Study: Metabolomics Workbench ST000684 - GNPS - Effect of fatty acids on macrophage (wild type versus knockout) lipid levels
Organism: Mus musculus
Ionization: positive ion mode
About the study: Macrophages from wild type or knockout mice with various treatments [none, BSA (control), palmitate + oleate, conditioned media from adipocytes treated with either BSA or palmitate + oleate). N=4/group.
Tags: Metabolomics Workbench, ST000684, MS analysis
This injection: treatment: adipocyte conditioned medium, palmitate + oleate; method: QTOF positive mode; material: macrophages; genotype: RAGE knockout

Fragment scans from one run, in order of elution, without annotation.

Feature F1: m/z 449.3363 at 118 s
strong (>30%): 449.336
medium (5-30%): 59.063 389.201 396.305 291.236
weak (<5%): 88.115 414.298 414.316 432.327 171.151 375.180 272.235 368.310 323.255 320.237 304.241 237.145 123.119 305.238 171.059 127.082

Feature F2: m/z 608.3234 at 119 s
strong (>30%): 608.325
medium (5-30%): 313.141 591.367 548.310 205.082 149.023 184.077 104.108 492.267
weak (<5%): 279.157 489.217 239.069 330.181 548.284 445.196 550.342 549.270 573.269 245.141 272.110 330.163 433.204

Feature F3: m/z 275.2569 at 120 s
strong (>30%): 257.266 154.974 258.070 258.150 256.957 155.067 88.073
medium (5-30%): 70.068 256.950 59.061 231.251 176.106 174.130 131.082 234.122 89.058 88.116

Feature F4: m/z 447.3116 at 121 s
strong (>30%): 303.233 447.305
medium (5-30%): 321.242 373.217 95.086 207.207
weak (<5%): 257.225 191.104 430.315 413.317

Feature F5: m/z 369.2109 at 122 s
strong (>30%): 369.209
medium (5-30%): 310.282
weak (<5%): 309.280 327.067 193.053 261.115 233.083 301.146 110.978 259.101 319.255 351.328 181.060 327.088 334.283 310.181

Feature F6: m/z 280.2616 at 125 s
strong (>30%): 150.026 149.023
medium (5-30%): 206.088 205.086 121.028
weak (<5%): 122.032

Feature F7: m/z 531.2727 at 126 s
strong (>30%): 472.287 119.085
medium (5-30%): 397.199 263.132 59.064 133.062 277.218 411.184 217.128 471.293 235.144 88.115 448.219 514.309 457.253 443.155 471.266 392.315 367.184 279.122 514.413 473.382

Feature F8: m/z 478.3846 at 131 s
strong (>30%): 437.304
medium (5-30%): 377.198 344.197 88.113 418.237 298.199
weak (<5%): 343.193 461.266 297.202

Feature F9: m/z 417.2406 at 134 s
strong (>30%): 417.240 297.201
medium (5-30%): 399.325 296.201 295.194 400.333
weak (<5%): 357.210 382.331 381.321 382.310 279.221 339.238 357.243 59.065 376.205 357.268 323.272 335.129 371.332 269.191 364.308 400.309

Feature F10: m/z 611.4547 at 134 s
strong (>30%): 551.434 295.194
medium (5-30%): 611.450
weak (<5%): 355.218

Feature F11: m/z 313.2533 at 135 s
strong (>30%): 295.194 149.022 91.055 313.252
medium (5-30%): 205.083 295.244
weak (<5%): 239.069 131.084

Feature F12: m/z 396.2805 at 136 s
strong (>30%): 295.194
medium (5-30%): 355.216 379.285 287.238 269.226 336.220

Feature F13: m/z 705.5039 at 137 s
strong (>30%): 427.279 705.500
medium (5-30%): 301.210 300.289 301.297
weak (<5%): 301.138

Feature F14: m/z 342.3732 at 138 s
strong (>30%): 301.140 342.371 301.212
medium (5-30%): 283.262
weak (<5%): 325.310

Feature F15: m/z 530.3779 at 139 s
strong (>30%): 530.382
medium (5-30%): 471.306 513.370
weak (<5%): 389.289 274.266 389.310 472.257 143.068 351.292 495.398 481.371 470.285 59.064 104.108 161.021 495.249 461.282 86.094 139.121

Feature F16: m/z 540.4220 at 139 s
strong (>30%): 540.430 523.402
medium (5-30%): 253.105 191.106 327.205 235.096 165.091 184.075 211.097
weak (<5%): 522.425 505.401 271.115 207.101 209.112 189.095 133.085 163.108 149.093 313.283 487.377 177.106 301.142

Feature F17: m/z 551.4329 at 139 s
strong (>30%): 551.434 295.195 184.074 469.296
medium (5-30%): 279.167 280.164 491.265 491.299 533.472 393.310 149.025 104.109 150.026 533.407 205.096
weak (<5%): 279.152 101.110 519.329 491.360

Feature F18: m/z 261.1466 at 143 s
strong (>30%): 98.975 99.980
medium (5-30%): 140.002 141.005 158.996 159.032 201.067 160.034 160.000 226.182 201.022 244.121 244.189 178.066 136.930 243.210 163.148 208.173 244.149 243.124 191.080 59.062

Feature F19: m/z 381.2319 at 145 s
strong (>30%): 321.211
medium (5-30%): 381.233

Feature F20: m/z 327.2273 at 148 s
strong (>30%): 327.228
weak (<5%): 98.984 310.309 251.000 309.295 152.060 215.024 59.065 310.276 174.992 62.062 153.066

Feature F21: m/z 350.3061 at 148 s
strong (>30%): 350.303 315.280
medium (5-30%): 333.288
weak (<5%): 241.243 313.278 332.289 333.187 239.237 81.071 257.255 71.089 97.101 332.946 69.068 314.271 57.071

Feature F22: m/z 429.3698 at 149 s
strong (>30%): 295.195
medium (5-30%): 59.063 429.364 412.177 369.239
weak (<5%): 411.269 369.222

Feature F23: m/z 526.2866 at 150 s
strong (>30%): 526.290 465.235
weak (<5%): 167.978 508.404 341.308 385.302 406.210

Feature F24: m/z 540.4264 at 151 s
strong (>30%): 523.404 253.107 191.106
medium (5-30%): 165.090 271.118 235.097 211.092 522.417 193.086 505.380
weak (<5%): 480.211 207.100 189.090 327.198 209.114 149.098 487.371 163.110 133.083

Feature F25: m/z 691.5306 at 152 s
strong (>30%): 691.529 413.266
medium (5-30%): 301.141

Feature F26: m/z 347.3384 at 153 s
strong (>30%): 329.330 255.292 313.275
medium (5-30%): 347.341 331.283 330.274 330.005 257.243 273.306 239.232 81.073 61.090 117.126 98.985
weak (<5%): 87.091 102.110 91.120 266.263 69.045 137.137 312.140 294.931

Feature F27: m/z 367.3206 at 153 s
strong (>30%): 88.113
medium (5-30%): 89.116 367.319 322.311 279.161 335.298 349.310 307.264 301.144
weak (<5%): 59.067 332.172 331.323

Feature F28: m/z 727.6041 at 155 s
strong (>30%): 727.598
medium (5-30%): 397.294 59.063 413.270
weak (<5%): 710.505 667.452 449.358 337.290 667.547 285.171 336.135 629.478 415.271 710.536 184.075 173.041 667.528 337.266 707.526 155.028 454.276 692.524

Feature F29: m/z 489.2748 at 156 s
strong (>30%): 429.251 295.194
medium (5-30%): 369.230 489.277

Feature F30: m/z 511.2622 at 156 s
strong (>30%): 451.234 511.255
medium (5-30%): 377.199 104.107
weak (<5%): 184.074 213.002 293.194 476.231

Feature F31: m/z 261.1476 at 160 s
strong (>30%): 98.974 99.980
medium (5-30%): 139.999 159.030 141.002 226.186 158.995 159.997 160.046 244.167 201.062 219.126 178.068 219.151 208.162 226.151 202.079 166.096 163.147 159.115 201.027 200.069

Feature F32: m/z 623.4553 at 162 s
strong (>30%): 482.358
medium (5-30%): 614.939 184.072 177.113 621.451 469.206 327.282 481.364 482.396 133.083 605.409 89.057 517.232 141.051 605.484
weak (<5%): 499.233 565.420 563.345 345.155 477.318 328.081 444.826

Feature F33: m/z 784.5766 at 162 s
strong (>30%): 784.576
medium (5-30%): 309.277 767.552
weak (<5%): 767.283 394.304 766.460 393.292 599.501 643.451 414.270 665.515 379.283 767.439 413.260 724.462 353.303 782.087 454.296 177.110

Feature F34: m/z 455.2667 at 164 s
strong (>30%): 321.210 455.269
medium (5-30%): 395.246 414.272

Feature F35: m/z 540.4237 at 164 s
strong (>30%): 540.430 523.401 253.105
medium (5-30%): 191.107 235.098 165.090 505.384 211.097 217.082 522.418
weak (<5%): 193.083 207.100 478.250 209.117 163.111 379.283 145.100 271.122 185.072

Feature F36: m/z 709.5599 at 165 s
strong (>30%): 379.284 353.268
medium (5-30%): 709.555 649.418 707.295
weak (<5%): 594.516 649.474

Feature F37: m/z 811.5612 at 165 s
strong (>30%): 811.560 455.268 321.210
medium (5-30%): 395.245 751.537 659.496

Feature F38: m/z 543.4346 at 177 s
strong (>30%): 543.433
medium (5-30%): 59.061 526.393 500.336 525.434
weak (<5%): 482.349 301.144 482.327 525.382 413.325 456.337 481.220 508.316 153.136 404.341 270.283 379.287 481.239 153.066 525.314 500.362 483.309

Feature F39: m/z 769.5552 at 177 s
strong (>30%): 413.266 769.563
medium (5-30%): 413.325 379.279 752.559
weak (<5%): 654.554 734.545 752.636 301.139

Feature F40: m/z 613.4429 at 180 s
strong (>30%): 613.440 335.129
medium (5-30%): 301.144 488.059 59.063 479.237 553.271
weak (<5%): 553.309 413.273 458.006 373.234 335.260 335.219 223.094

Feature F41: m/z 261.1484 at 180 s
strong (>30%): 98.976 141.009 160.038
medium (5-30%): 158.995 201.028 201.068 159.030 99.979 159.910 160.006 159.995 200.972 140.000 181.159 59.065 88.111 119.087
weak (<5%): 142.085

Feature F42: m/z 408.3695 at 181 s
strong (>30%): 149.023 391.285
medium (5-30%): 391.341 167.033 279.160 408.369
weak (<5%): 261.148 71.087 113.132 195.122

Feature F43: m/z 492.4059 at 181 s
strong (>30%): 102.128 492.403 475.294
medium (5-30%): 363.175 419.235 307.110 251.051 149.022 320.323
weak (<5%): 338.331 391.298 101.110

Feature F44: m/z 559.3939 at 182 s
strong (>30%): 559.391
medium (5-30%): 59.063 499.174
weak (<5%): 412.314 542.303 426.317 384.286 123.120 300.156 478.384 117.106 439.340 411.315 255.172

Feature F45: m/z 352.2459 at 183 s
strong (>30%): 74.097
medium (5-30%): 334.300 335.293 59.063 335.316 209.132 88.114
weak (<5%): 84.082 335.188 324.331 275.109

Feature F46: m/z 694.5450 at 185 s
strong (>30%): 579.533
medium (5-30%): 350.308
weak (<5%): 414.261

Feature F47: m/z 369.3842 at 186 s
strong (>30%): 369.385 324.326

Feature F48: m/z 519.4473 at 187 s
strong (>30%): 475.377 519.448
medium (5-30%): 502.400 382.304 159.066 442.327 59.063 502.338 160.066 381.298
weak (<5%): 501.348 389.304

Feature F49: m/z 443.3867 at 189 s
strong (>30%): 323.225 309.209 425.375
medium (5-30%): 383.248 443.381 256.264
weak (<5%): 123.117

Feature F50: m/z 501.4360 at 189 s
strong (>30%): 501.433
medium (5-30%): 323.224 59.062 381.276 443.271 381.167 309.208 441.287 441.207 383.239
weak (<5%): 382.258 441.336 111.094 484.443 483.337 483.375 381.257 466.364 313.281 111.089 441.315 223.209

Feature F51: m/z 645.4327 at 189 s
strong (>30%): 301.141
medium (5-30%): 367.286 585.399
weak (<5%): 301.067

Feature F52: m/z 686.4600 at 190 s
strong (>30%): 391.284 279.159 149.022
medium (5-30%): 205.083 167.032 408.311
weak (<5%): 651.488 261.149 113.133

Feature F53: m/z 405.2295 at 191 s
strong (>30%): 323.227 405.231
medium (5-30%): 364.256 237.234
weak (<5%): 388.316

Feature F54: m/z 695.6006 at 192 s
strong (>30%): 351.307 580.539 695.599
medium (5-30%): 350.307
weak (<5%): 677.460

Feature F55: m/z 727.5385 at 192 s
strong (>30%): 667.518 607.497
medium (5-30%): 727.536 323.226 443.271 309.209 383.248

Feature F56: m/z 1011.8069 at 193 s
strong (>30%): 667.522 1011.810
medium (5-30%): 951.724 951.790 727.536 727.455 383.257

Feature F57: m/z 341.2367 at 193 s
strong (>30%): 323.227
medium (5-30%): 341.237 301.139 59.062 152.060 309.280 165.073 323.332
weak (<5%): 247.050 324.311 278.908 229.043 304.910

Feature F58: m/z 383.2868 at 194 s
strong (>30%): 323.224
medium (5-30%): 301.142 323.313

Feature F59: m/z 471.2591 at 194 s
strong (>30%): 413.267 471.265
medium (5-30%): 454.385 336.181 427.193 113.058 59.063 453.418 454.243 301.136 418.374 453.328 436.386 329.246 248.137 411.273 411.305
weak (<5%): 413.226 411.296 313.275 155.001 323.215

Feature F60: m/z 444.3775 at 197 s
strong (>30%): 444.381
medium (5-30%): 59.063 324.227 427.384 323.222 185.117
weak (<5%): 409.363 384.246 409.329 384.284 363.280 377.344 427.359 427.331 355.259 427.347 335.296 395.341 395.306 382.323 377.305 426.370

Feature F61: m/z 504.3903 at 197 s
strong (>30%): 469.352 324.230
medium (5-30%): 384.250 323.227 444.272 469.391 285.239 355.253 299.254 487.372 487.399 149.021 391.290 340.298 313.269 259.170 245.136 459.365 405.333 279.153 486.362
weak (<5%): 88.111

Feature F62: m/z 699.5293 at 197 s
strong (>30%): 639.522 415.274
medium (5-30%): 355.252 639.553 601.529 301.144 579.539 421.337 682.482 383.303
weak (<5%): 415.209 682.502

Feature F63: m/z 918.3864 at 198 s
strong (>30%): 901.362
medium (5-30%): 918.386 807.323 767.286
weak (<5%): 783.281
